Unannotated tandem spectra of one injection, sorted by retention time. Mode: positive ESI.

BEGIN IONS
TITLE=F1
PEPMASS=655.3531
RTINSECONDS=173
655.3497 999
652.3425 275
652.8452 139
337.1037 102
644.3581 102
177.1064 81
89.0537 79
338.1073 77
133.0803 68
653.3495 47
393.2011 31
221.1465 27
653.8381 27
328.2043 26
596.2556 25
339.1184 24
305.1570 24
339.2034 22
419.2204 22
349.1779 21
572.3260 21
507.2886 21
END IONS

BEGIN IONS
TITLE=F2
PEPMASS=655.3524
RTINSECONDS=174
655.3510 999
652.3382 184
338.1099 170
337.1064 111
652.8411 82
133.0808 80
644.3610 78
644.8580 73
177.1107 52
653.3511 37
653.8423 35
644.8960 26
287.1453 25
157.0833 22
339.0993 21
89.0496 20
331.1643 20
239.1471 18
525.2792 18
443.9444 17
633.3889 17
419.2208 17
END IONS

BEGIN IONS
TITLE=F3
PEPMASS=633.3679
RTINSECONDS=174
133.0836 999
89.0546 438
177.1062 331
630.8494 310
87.0343 240
631.2300 230
630.3312 214
321.1677 203
343.1614 198
344.1672 198
616.2803 198
630.1664 198
415.2520 192
178.1194 187
268.0793 187
575.2035 187
312.1654 182
251.1353 176
346.0637 171
481.1294 171
428.1925 166
569.3188 166
END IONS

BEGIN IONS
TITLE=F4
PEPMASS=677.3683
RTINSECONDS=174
677.3654 999
365.1368 246
674.3544 215
674.8480 134
666.3771 81
675.3701 71
177.1102 67
337.0999 65
666.8809 64
675.8663 49
89.0506 44
667.3682 42
662.7796 33
331.1683 32
525.2810 30
655.3449 30
133.0806 29
265.1624 28
150.0934 26
305.1527 26
340.1717 26
351.2196 26
END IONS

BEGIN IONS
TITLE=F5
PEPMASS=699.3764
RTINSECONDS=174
699.3816 999
696.3690 196
696.8810 196
644.0142 142
688.3885 140
133.0832 122
90.0552 75
371.6964 68
409.1817 62
429.1907 57
306.1659 54
303.1690 51
327.1172 51
532.0667 51
379.1459 49
493.8333 49
365.6589 48
643.9631 48
403.1036 46
420.2325 46
479.1442 46
547.3483 46
END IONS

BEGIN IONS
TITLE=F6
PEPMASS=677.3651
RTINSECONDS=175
677.3644 999
674.3521 228
666.3734 197
365.1385 168
674.8603 158
666.8730 104
337.1064 95
675.3748 67
133.0839 49
366.1349 40
667.3732 37
89.0528 35
177.1140 34
675.8561 33
375.1979 21
667.8691 21
305.1372 16
349.1805 16
327.1799 16
393.2085 16
90.0576 15
243.1198 15
END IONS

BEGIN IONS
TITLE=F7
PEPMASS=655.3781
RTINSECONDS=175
338.1069 999
337.1062 808
89.0539 335
133.0850 299
644.3480 200
331.1867 191
134.0844 182
652.3408 182
177.1122 176
653.3708 161
199.0930 158
287.1475 135
337.7495 135
606.7753 132
198.0708 126
653.3397 123
131.0667 117
155.0679 117
466.1399 117
385.0964 108
375.2043 105
548.3505 102
END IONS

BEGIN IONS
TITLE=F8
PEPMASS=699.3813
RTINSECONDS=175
699.3754 999
696.3701 246
697.3751 199
696.8882 192
696.8668 189
688.9028 92
89.0534 86
133.0853 84
137.0610 82
265.1630 74
327.2058 62
393.2142 57
463.2531 57
337.1092 54
175.0905 50
177.1099 45
676.1529 45
80.9374 41
616.5190 41
375.2038 40
261.1279 38
551.2994 37
END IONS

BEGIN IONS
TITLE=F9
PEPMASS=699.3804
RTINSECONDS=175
699.3779 999
696.3654 206
696.8766 153
133.0817 77
177.1104 58
697.3912 52
688.8929 49
688.3801 45
393.2099 25
211.1098 22
233.0846 22
437.2313 22
95.0420 21
505.0439 20
493.1781 19
189.1053 18
666.3632 18
689.4473 18
305.1695 17
294.1621 16
481.2558 16
504.2123 16
END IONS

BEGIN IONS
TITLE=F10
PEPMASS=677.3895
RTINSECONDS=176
133.0805 999
674.3577 767
666.3671 714
177.1109 690
89.0573 630
674.8602 589
337.1046 565
365.1370 476
675.3696 464
331.1725 351
595.3201 321
287.1628 285
338.1109 285
283.1742 279
553.7048 273
338.1979 262
366.1415 232
371.2224 232
221.1222 226
652.1711 226
495.9477 220
267.1854 214
END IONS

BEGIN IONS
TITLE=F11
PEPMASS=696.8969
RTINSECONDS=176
688.8906 999
133.0826 685
688.3845 366
199.1015 360
415.2501 343
351.1936 302
233.0742 279
375.2030 279
239.1446 256
87.0380 250
79.0540 244
177.1062 232
151.0927 215
243.1220 215
479.5184 209
666.3682 209
350.1962 197
463.2253 197
689.8749 197
329.2081 192
381.1950 192
155.0696 180
END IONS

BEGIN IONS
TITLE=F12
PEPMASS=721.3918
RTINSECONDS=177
721.3920 999
718.8965 239
718.3854 213
710.9017 142
710.3974 127
719.3961 97
177.1084 75
133.0837 73
89.0551 70
688.3875 63
719.4609 56
309.1606 47
349.1879 35
319.1822 32
569.3317 32
482.2712 31
515.1098 29
511.1471 28
305.1392 28
459.2215 27
393.2328 26
492.7827 26
END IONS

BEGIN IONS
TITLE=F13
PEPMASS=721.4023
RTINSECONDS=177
718.3808 999
133.0831 850
89.0559 762
710.3975 715
718.9124 557
177.1095 474
718.8814 437
415.2580 293
719.4171 214
331.1675 209
332.2262 200
375.1998 195
696.3561 195
265.1606 186
272.1468 186
309.1942 177
287.1498 172
482.2867 172
719.8796 167
266.1653 158
420.2240 158
229.1037 153
END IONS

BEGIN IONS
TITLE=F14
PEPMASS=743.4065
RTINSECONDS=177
743.4037 999
740.3949 135
740.8939 122
740.9343 65
732.4232 65
741.3937 61
133.0832 45
177.1070 45
741.4250 42
437.2422 37
199.1043 35
741.8771 31
733.4031 27
404.2420 27
89.0525 26
353.1906 26
684.5798 25
401.1975 25
593.3079 25
567.1537 24
195.1205 23
633.4941 23
END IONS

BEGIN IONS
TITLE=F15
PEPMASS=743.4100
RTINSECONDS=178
743.4047 999
133.0805 168
741.4387 165
740.3957 151
732.4064 116
740.9158 116
89.0526 65
177.1082 64
221.1348 52
375.1932 49
732.9204 39
396.7330 31
153.0522 31
415.2540 31
633.3751 29
740.6807 29
287.1470 28
725.2319 28
427.1315 26
132.0730 25
470.2872 25
538.0496 25
END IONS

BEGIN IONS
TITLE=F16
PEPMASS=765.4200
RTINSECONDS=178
765.4149 999
762.9268 164
133.0825 129
762.4099 112
754.9426 75
763.4334 66
763.4039 65
754.4095 51
177.1142 50
526.2939 43
169.1105 40
331.1758 39
602.3755 36
344.2108 34
744.2133 33
713.1588 32
755.9344 32
755.4327 31
590.0792 30
166.0920 29
375.1967 29
435.1229 29
END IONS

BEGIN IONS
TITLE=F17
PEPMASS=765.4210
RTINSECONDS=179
765.4214 999
133.0829 316
762.4114 186
177.1086 121
762.9206 119
754.4386 116
763.4249 90
287.1449 74
713.1609 74
212.1258 69
305.1597 67
620.4167 65
762.7831 63
89.0535 61
332.1751 61
558.3320 60
705.9780 60
181.0429 56
328.1796 56
471.7692 56
525.3196 56
589.2511 56
END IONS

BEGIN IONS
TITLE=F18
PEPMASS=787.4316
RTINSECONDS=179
787.4295 999
784.4305 171
784.9761 158
784.9302 135
785.4666 93
133.0818 68
177.1119 66
766.2630 62
525.2908 51
783.7896 51
89.0553 49
507.2768 45
684.6875 44
149.1428 43
711.2379 43
460.6942 41
437.2385 40
633.7534 40
613.1998 39
658.3732 39
742.3956 39
778.4691 39
END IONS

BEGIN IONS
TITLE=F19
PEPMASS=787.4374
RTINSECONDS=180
787.4279 999
287.1474 180
784.9260 177
784.4245 168
133.0798 156
177.1144 151
776.4376 104
89.0526 87
766.4570 71
784.2576 70
570.3256 68
663.6417 61
446.0563 59
527.6153 59
331.6857 56
188.8388 54
346.1874 54
244.0703 53
404.1101 53
589.5991 53
81.0280 51
772.1551 51
END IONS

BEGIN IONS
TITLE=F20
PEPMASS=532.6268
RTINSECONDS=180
530.6154 999
530.9484 917
89.0519 500
265.1320 410
525.2863 395
470.2381 298
124.0814 291
460.7524 269
384.6613 246
509.7289 246
197.1328 239
428.2873 239
510.6011 239
525.9521 239
282.0577 231
287.0570 231
481.2607 231
437.2433 224
484.7808 216
260.0880 209
352.1534 209
133.0821 201
END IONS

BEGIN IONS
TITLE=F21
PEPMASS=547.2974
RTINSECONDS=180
547.2911 999
337.1026 627
545.2894 484
545.6249 406
233.0786 215
89.0534 147
133.0817 127
482.2629 75
111.0388 72
223.0891 70
481.2526 70
507.2718 70
391.1138 59
428.0148 59
445.4016 59
500.2456 57
283.1685 54
338.1058 54
359.1486 54
481.0876 54
251.0545 52
349.1761 52
END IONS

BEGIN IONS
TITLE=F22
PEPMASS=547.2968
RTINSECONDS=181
337.1022 999
547.2961 960
545.2831 767
545.6245 474
133.0795 239
338.1081 168
89.0500 164
545.2241 135
234.0731 126
322.1374 126
255.1440 122
349.1763 116
402.1635 113
503.2371 110
253.0856 106
339.0460 106
166.0874 103
349.0783 103
525.2958 103
184.1736 100
210.0894 100
331.1689 100
END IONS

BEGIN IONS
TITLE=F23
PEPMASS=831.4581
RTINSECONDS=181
831.4566 999
133.0859 126
828.4485 93
828.9731 87
828.3807 61
166.1086 57
721.8701 57
722.3320 57
331.1783 54
819.9885 54
205.0435 51
829.4341 49
704.9617 48
829.4924 48
427.1898 46
729.1432 45
574.2660 44
393.0963 42
665.8528 41
672.1960 41
338.1153 39
550.3359 39
END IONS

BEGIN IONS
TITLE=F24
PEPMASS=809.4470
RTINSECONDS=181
809.4480 999
806.9551 303
133.0806 159
221.1349 117
806.3719 117
806.4375 103
251.0949 95
403.1588 95
732.7274 85
738.6731 85
807.4654 83
87.0383 81
668.8822 81
629.9076 78
304.1767 76
658.0381 76
687.2394 76
219.1144 73
580.5866 73
663.8079 73
206.1261 71
452.1070 71
END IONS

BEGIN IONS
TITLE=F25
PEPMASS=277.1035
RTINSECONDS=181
277.1010 999
125.0962 52
255.0513 52
172.0506 48
213.0120 48
231.0550 48
182.9820 44
188.1105 44
234.9526 44
167.1032 42
213.9245 42
249.0705 42
207.0551 40
208.0919 40
261.1583 40
87.0395 38
131.0446 38
203.0404 36
252.9606 36
182.0775 34
275.2108 34
256.0934 32
END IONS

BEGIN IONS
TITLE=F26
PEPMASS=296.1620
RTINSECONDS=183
296.1617 999
124.0713 761
285.1621 238
125.0778 186
165.1244 174
212.1275 174
226.0338 174
255.1207 163
127.0839 145
283.8384 145
98.0666 139
149.0607 139
294.1795 139
192.1359 128
197.1041 128
225.1471 128
271.0699 128
283.1360 128
177.0062 122
281.1472 122
116.0659 110
203.0826 110
END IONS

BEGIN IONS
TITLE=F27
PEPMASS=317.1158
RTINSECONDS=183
149.0562 999
150.0605 210
317.1129 89
315.1622 61
269.1316 58
250.3095 49
126.0198 47
239.0816 47
254.0177 47
255.1274 47
262.0998 47
315.1232 47
291.2251 46
298.0406 46
194.0437 43
247.1024 43
251.0856 43
105.0403 41
108.0473 40
233.0724 40
257.0468 40
124.0725 39
END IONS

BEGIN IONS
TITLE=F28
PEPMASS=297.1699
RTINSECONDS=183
126.0868 999
297.1712 758
124.0704 593
125.0799 521
285.1627 442
211.1208 354
127.0901 239
83.0795 187
295.1531 156
198.0915 124
269.1360 110
270.1401 110
225.1386 104
287.1567 104
271.1424 99
284.1641 81
198.0663 79
101.0539 77
180.1043 74
211.0767 74
181.1022 72
95.0142 65
END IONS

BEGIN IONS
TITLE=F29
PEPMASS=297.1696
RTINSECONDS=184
125.0769 999
124.0708 842
126.0869 695
297.1699 640
164.0689 483
285.1588 428
83.0799 341
225.1307 318
283.1423 244
270.1323 230
239.1524 189
266.1517 189
211.0759 180
292.1662 157
239.1245 152
254.0114 152
235.1279 147
95.0756 143
267.0637 138
257.2519 134
107.0415 124
162.0964 124
END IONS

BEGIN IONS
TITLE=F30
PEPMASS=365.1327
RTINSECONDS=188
365.1354 999
286.9604 31
189.9775 30
243.0939 30
322.9956 29
322.1774 29
124.0714 27
193.1299 27
247.0859 26
343.1037 24
235.0939 23
288.1447 23
268.0789 21
334.1032 20
275.0443 19
305.1321 19
203.1732 18
306.1021 18
337.6526 18
363.1057 18
231.1406 17
239.0978 17
END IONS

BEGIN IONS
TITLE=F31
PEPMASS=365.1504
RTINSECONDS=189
347.1838 999
363.1793 877
123.0435 734
177.0894 734
224.1609 714
242.1378 652
226.8521 571
318.0395 571
243.0967 510
149.0948 489
249.1091 489
249.1587 489
271.0925 489
341.2389 489
181.1301 469
271.1417 469
179.1051 449
181.0972 449
281.1461 449
284.1663 449
236.1348 408
180.1049 388
END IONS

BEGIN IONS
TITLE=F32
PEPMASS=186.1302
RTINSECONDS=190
163.1123 999
186.1297 401
145.0988 264
181.1226 150
164.1177 138
75.0188 132
175.1131 129
161.9534 89
97.0222 83
165.2163 80
114.9508 70
127.0851 70
76.9963 64
144.9847 64
183.0185 61
107.9441 52
154.9686 52
163.0233 49
END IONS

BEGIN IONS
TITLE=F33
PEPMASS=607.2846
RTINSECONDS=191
303.1693 999
180.1009 394
145.0440 244
301.1473 172
271.0378 130
373.1820 127
305.1761 120
329.0948 117
482.2238 117
510.9228 114
163.0529 107
206.1127 104
295.0533 101
317.1656 101
482.4150 101
605.2064 101
193.0664 98
349.1541 98
454.2016 98
571.3145 98
483.1429 94
111.0385 91
END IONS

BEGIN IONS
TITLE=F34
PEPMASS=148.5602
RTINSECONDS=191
131.9996 999
86.9643 877
130.0049 787
103.9973 666
105.0264 666
121.0965 666
END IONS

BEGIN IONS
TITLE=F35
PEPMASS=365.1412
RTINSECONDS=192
365.1359 999
253.1209 50
363.2085 50
243.1013 47
334.6693 42
289.0275 37
254.8622 36
271.1643 36
285.0602 35
248.1323 32
310.1724 32
349.8266 32
323.0171 31
339.0631 31
313.1599 30
158.0336 29
197.1229 29
273.1644 29
363.2427 29
123.0375 27
178.1579 27
292.9849 26
END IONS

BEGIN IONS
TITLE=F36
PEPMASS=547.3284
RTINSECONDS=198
547.3323 999
337.1025 988
299.1755 744
423.2485 282
300.1768 194
338.1032 189
545.2897 159
299.2113 145
424.2607 137
291.1626 112
422.2679 101
377.0594 96
311.0866 88
544.3468 88
301.1786 85
196.8655 82
449.2247 82
192.0687 79
329.1096 77
380.0385 77
478.9363 77
189.0537 74
END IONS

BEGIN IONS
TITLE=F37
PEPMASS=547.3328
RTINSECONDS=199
547.3287 999
299.1741 959
300.1776 687
337.1049 646
425.2680 309
338.1059 266
422.2270 124
444.7029 118
545.1819 114
337.1530 108
228.1554 102
332.1330 102
545.3009 102
447.2949 99
305.1546 96
233.0323 90
544.3525 90
306.1496 87
407.9171 87
366.6507 84
444.9422 84
510.4426 84
END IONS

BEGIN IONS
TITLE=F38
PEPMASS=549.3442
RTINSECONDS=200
549.3434 999
547.3336 760
337.1044 721
299.1708 427
300.1862 359
338.1083 356
425.2715 204
449.9972 110
509.1496 110
421.0962 103
233.0785 100
233.9934 100
487.0930 100
527.2073 100
87.0946 97
261.1074 97
300.1397 97
426.6992 91
192.1024 87
340.1396 87
384.1158 87
411.1751 87
END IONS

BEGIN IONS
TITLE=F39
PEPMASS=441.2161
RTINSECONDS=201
316.1599 999
325.6521 782
330.0297 630
99.0414 587
173.9789 587
264.8731 587
267.1233 587
279.9856 587
233.0667 565
237.0595 565
397.4697 565
176.9865 543
256.9119 521
397.2689 521
439.1103 521
379.1165 500
239.1236 478
266.2276 478
291.0821 478
412.2457 478
328.2659 456
231.0984 434
END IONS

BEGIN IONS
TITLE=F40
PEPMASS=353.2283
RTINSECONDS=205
353.2267 999
351.2180 235
257.1005 82
319.1569 82
351.1728 82
333.0617 76
143.0683 74
307.0064 74
219.0514 66
230.2257 66
249.0056 66
341.1408 66
351.1490 66
109.0947 64
233.1529 64
127.0708 61
215.1424 59
161.1351 56
197.1199 54
291.1813 54
294.1239 54
327.1691 54
END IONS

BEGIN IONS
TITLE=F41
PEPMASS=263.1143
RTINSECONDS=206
261.1077 999
263.1158 248
158.0544 33
156.0121 30
241.1219 25
240.0036 24
133.0952 22
253.0149 21
END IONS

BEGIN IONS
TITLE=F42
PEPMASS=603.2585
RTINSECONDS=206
365.1340 999
261.1089 351
366.1399 341
589.2847 82
262.1130 80
301.1557 73
337.1057 57
338.1010 57
480.1493 57
343.1374 55
457.2130 55
267.0662 53
423.1949 53
436.0734 51
446.1404 51
445.7202 49
279.2340 47
283.1837 46
432.9718 46
445.0750 46
452.0443 46
317.1680 44
END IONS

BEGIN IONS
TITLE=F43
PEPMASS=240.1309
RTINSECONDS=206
163.0717 999
105.0285 175
117.0862 118
164.0743 60
123.0386 42
118.0887 38
233.9169 31
106.0309 24
END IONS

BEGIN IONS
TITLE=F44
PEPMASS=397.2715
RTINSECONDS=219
397.2715 999
337.1003 89
395.2379 64
357.2714 63
195.1378 62
211.1387 52
161.0852 49
241.1151 48
278.0447 46
119.0865 39
81.0625 37
277.1741 37
293.1210 32
115.9502 31
359.2671 31
215.0198 28
338.1509 28
377.2350 28
209.1991 27
263.2029 26
316.1663 26
342.9949 26
END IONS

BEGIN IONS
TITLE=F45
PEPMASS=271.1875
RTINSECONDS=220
271.1880 999
210.9637 127
218.2113 104
217.9371 90
152.0643 87
201.0507 82
252.9138 82
150.1347 76
171.0046 76
229.9547 73
137.0916 71
176.1172 68
227.8767 68
204.1430 65
129.0305 59
175.9734 59
247.0807 59
256.1133 59
181.0769 54
135.0372 51
END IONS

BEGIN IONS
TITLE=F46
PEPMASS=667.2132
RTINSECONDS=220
337.1068 999
353.0997 954
354.1012 296
338.1073 151
369.1937 94
351.2066 88
337.0679 86
353.2344 76
331.2826 69
665.4428 67
631.5092 65
286.1394 63
607.7177 63
573.4664 61
330.2064 53
445.2941 53
549.1981 53
299.0923 51
343.0788 51
535.8257 51
548.6241 51
665.0034 51
END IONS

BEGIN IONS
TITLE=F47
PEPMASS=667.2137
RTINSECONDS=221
353.0980 999
337.1040 775
354.1032 404
338.1024 185
623.0334 158
472.9255 116
338.9867 108
664.3821 100
355.1061 97
478.8902 94
351.0781 91
596.6567 86
653.3218 77
358.6608 72
624.5662 72
324.9659 69
451.1827 69
181.0043 66
361.2354 66
226.9496 64
643.1418 64
545.1144 61
END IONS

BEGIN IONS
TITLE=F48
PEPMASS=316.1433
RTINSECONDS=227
149.0557 999
150.0604 82
101.0582 66
274.1307 65
303.1670 49
150.0850 44
255.0720 44
242.0701 43
166.0833 41
260.9952 41
219.0505 35
222.0405 35
95.0124 34
138.1266 34
221.1869 31
180.1028 30
208.1097 30
235.0788 30
240.0540 30
125.0759 29
197.1018 29
131.0683 27
END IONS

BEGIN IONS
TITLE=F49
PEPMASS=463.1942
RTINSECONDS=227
463.1969 999
461.2899 278
262.2561 139
347.1042 114
280.2734 105
259.0548 96
428.3248 92
119.0772 89
205.0798 77
287.1251 77
409.4509 77
421.6739 77
438.9259 77
265.1385 74
353.1859 71
233.1575 68
443.2117 68
460.2996 68
145.0722 65
237.0280 65
382.9660 65
402.2351 65
END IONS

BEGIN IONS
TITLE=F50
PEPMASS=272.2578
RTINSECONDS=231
254.2459 999
255.2488 331
256.2580 225
254.2194 165
235.1991 152
197.1221 146
80.9396 126
255.2265 126
253.0098 119
149.0583 112
257.1159 112
121.1008 106
183.1181 106
END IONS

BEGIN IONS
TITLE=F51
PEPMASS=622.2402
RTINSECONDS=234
337.1044 999
540.0047 240
338.1057 195
393.9705 91
558.0086 79
477.9929 64
339.1116 46
335.0957 41
351.9674 40
331.9561 38
413.9782 37
END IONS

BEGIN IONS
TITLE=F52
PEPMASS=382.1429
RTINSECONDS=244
382.1472 999
335.1426 605
213.0294 500
353.1948 386
362.6721 307
370.0254 298
165.0852 254
241.0813 245
251.1584 245
202.1261 228
229.1362 228
326.1800 228
361.0691 228
296.1240 219
123.1085 210
213.1584 210
222.1319 193
260.0103 193
311.2794 184
369.0467 184
337.1225 175
183.1152 166
END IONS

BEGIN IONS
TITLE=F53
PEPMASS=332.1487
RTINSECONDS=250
149.0562 999
105.0285 81
150.0598 81
197.0079 22
END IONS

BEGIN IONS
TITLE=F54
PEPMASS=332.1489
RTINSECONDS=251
149.0560 999
150.0592 92
105.0281 82
END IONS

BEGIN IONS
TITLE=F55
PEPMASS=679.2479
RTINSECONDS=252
365.1367 999
337.1057 684
366.1410 233
338.1092 80
677.3732 68
249.1471 52
363.1205 44
279.8055 41
333.2636 37
546.4343 37
661.4662 37
501.7598 36
337.2673 35
263.2366 34
519.7863 33
557.0463 33
351.1838 32
367.1493 31
121.0970 28
185.0849 28
338.2878 28
595.2888 28
END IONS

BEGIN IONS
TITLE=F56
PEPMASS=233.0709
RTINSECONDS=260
105.0275 999
207.0208 999
209.2453 962
213.0035 666
END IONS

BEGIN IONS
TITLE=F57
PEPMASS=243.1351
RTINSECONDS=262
243.1363 999
201.0056 69
99.0757 61
223.0748 59
191.9680 56
239.0998 49
237.0644 46
198.1904 41
203.0526 41
END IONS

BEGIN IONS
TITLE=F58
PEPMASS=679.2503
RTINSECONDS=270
337.1043 999
365.1365 584
338.1080 143
366.1383 142
367.1492 35
365.0790 30
677.4058 29
335.1761 23
379.7255 23
END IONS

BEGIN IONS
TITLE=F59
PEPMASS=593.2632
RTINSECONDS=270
593.2643 999
591.4141 336
591.4636 81
161.0206 79
521.0163 69
308.1290 66
95.0821 62
296.1961 62
308.1727 60
455.2691 60
95.0402 53
163.0779 53
531.1638 53
293.0602 51
299.1507 51
327.1797 51
331.1369 51
484.7627 51
289.7073 49
326.1288 47
365.1234 47
403.2074 47
END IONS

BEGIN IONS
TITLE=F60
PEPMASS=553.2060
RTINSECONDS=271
553.2075 999
551.3197 127
333.0893 96
337.1066 65
550.0625 64
551.5620 62
149.0536 58
249.1487 55
351.1607 55
261.1265 53
509.3138 53
149.0754 52
435.1212 52
292.0786 50
550.3441 48
185.1236 46
456.2060 46
479.4422 45
85.0939 43
517.0267 43
163.0676 40
535.3414 40
END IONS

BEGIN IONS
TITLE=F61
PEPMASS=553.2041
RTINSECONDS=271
553.2050 999
551.3318 137
149.0576 107
551.5654 85
333.0984 59
177.0868 38
388.2978 37
550.3124 37
550.3707 36
509.3358 36
241.1685 34
251.1327 30
290.1330 30
432.1628 30
380.2223 29
150.0645 28
241.1344 28
495.3374 28
551.6492 28
433.2173 27
540.3167 27
259.1265 26
END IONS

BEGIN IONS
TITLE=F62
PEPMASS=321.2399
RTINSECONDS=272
321.2365 999
319.2201 127
157.0963 118
101.0551 88
121.0957 69
297.1223 69
303.2358 69
113.0513 65
227.0548 65
276.1796 55
END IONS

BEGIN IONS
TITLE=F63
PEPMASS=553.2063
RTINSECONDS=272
553.2020 999
551.3245 345
551.6537 187
133.0820 68
333.0935 63
431.1655 46
550.3469 45
89.0518 34
148.0707 31
265.2509 31
333.2444 27
423.1428 25
209.0819 24
365.1360 24
544.8529 24
550.6184 24
452.2422 23
551.5705 22
389.3091 21
432.1688 21
529.2814 21
149.0571 20
END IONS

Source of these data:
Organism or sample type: Homo sapiens
Instrument: maXis
Sample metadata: material: feces; clinical group: healthy
Dataset: DrugMetabolism
